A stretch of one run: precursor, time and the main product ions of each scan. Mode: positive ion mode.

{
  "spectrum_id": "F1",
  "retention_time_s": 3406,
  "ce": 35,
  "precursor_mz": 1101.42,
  "masses": [665.28,1043.44,666.33,1083.47,1084.57,647.30,485.49,607.28,892.44,648.28,1044.50,891.68,504.20,486.39,608.27,391.23,988.54,632.31],
  "heights": [100,40,29,25,23,21,13,10,9,8,6,6,5,5,5,4,4,4]
}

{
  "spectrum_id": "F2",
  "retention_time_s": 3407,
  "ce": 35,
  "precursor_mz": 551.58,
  "masses": [324.27,495.09,438.76,438.08,325.35,210.18,389.97,542.27,185.12,486.26,211.14,243.04,412.35,500.06,470.22,437.38,542.88,485.31],
  "heights": [100,46,30,27,22,19,17,12,9,8,8,8,6,6,5,5,5,4]
}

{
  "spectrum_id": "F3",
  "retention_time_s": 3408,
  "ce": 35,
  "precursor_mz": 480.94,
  "masses": [440.02,457.39,440.99,439.18,438.00,458.73,455.36,456.21],
  "heights": [100,21,20,19,14,3,2,2]
}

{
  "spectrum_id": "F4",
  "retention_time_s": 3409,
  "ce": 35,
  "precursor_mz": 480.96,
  "masses": [440.01,438.04,441.09,457.42,439.08,455.55,456.38,458.62],
  "heights": [100,21,17,15,12,3,2,2]
}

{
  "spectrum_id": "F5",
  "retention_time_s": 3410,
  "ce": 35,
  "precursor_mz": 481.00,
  "masses": [440.01,438.04,441.00,457.60,439.06,456.85,455.68,458.74,454.91],
  "heights": [100,24,17,13,12,6,4,2,1]
}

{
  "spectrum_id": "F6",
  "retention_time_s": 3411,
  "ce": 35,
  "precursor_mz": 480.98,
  "masses": [439.98,440.92,439.05,457.59,456.55,458.61,438.09],
  "heights": [100,16,13,12,4,3,2]
}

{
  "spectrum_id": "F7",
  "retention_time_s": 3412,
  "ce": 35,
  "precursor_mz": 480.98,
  "masses": [440.12,438.21,439.39,457.52,441.00,455.59,456.71,454.95,458.54],
  "heights": [100,60,23,14,9,7,4,1,1]
}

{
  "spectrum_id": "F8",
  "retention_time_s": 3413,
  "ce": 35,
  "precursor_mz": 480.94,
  "masses": [440.04,441.09,457.52,439.05,456.58,438.08,458.64,455.19],
  "heights": [100,17,16,13,5,4,2,1]
}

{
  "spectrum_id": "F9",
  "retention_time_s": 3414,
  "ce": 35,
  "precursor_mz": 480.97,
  "masses": [439.95,440.94,457.54,438.97,438.00,456.75,458.57,455.72],
  "heights": [100,16,15,13,5,3,2,2]
}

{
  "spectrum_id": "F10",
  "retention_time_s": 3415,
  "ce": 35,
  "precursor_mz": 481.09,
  "masses": [440.02,441.08,457.60,439.09,456.71,458.59,438.08],
  "heights": [100,16,16,13,6,2,1]
}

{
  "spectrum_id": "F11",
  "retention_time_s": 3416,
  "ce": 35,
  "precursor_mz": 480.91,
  "masses": [439.99,438.01,439.20,440.98,457.63,455.56,456.95,458.64],
  "heights": [100,42,20,15,13,8,6,3]
}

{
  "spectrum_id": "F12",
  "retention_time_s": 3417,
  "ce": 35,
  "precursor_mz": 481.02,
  "masses": [440.01,440.98,457.68,439.08,457.05,438.21,458.64,456.32],
  "heights": [100,17,12,12,5,3,2,2]
}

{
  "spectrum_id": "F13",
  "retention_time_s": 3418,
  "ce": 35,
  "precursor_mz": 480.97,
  "masses": [440.00,441.11,438.93,457.66,456.98,437.95,455.91,458.69],
  "heights": [100,15,12,12,6,5,2,1]
}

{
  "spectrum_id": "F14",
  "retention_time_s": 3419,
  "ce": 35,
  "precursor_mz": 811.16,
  "masses": [736.59,680.50,679.86,737.54,788.11,666.07,723.01,727.95,793.15,438.02,722.37,802.13,788.96,793.99,723.76,308.33,681.45,738.48],
  "heights": [100,27,23,19,19,12,7,7,7,7,7,6,4,4,3,3,2,2]
}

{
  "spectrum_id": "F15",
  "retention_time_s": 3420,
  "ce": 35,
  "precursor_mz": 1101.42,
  "masses": [665.26,1043.40,1083.54,647.35,892.33,485.37,486.28,607.31,666.26,1084.66,834.29,339.26,891.33,632.35,745.37,648.37,859.48,988.43],
  "heights": [100,37,23,22,15,14,9,8,8,7,5,5,5,5,4,4,4,3]
}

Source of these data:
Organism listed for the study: Lotus japonicus
Instrument: LTQ-FT (Thermo Fisher Scientific)
This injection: ecotype: B-129; organism: Lotus japonicus; tissue: flower
Data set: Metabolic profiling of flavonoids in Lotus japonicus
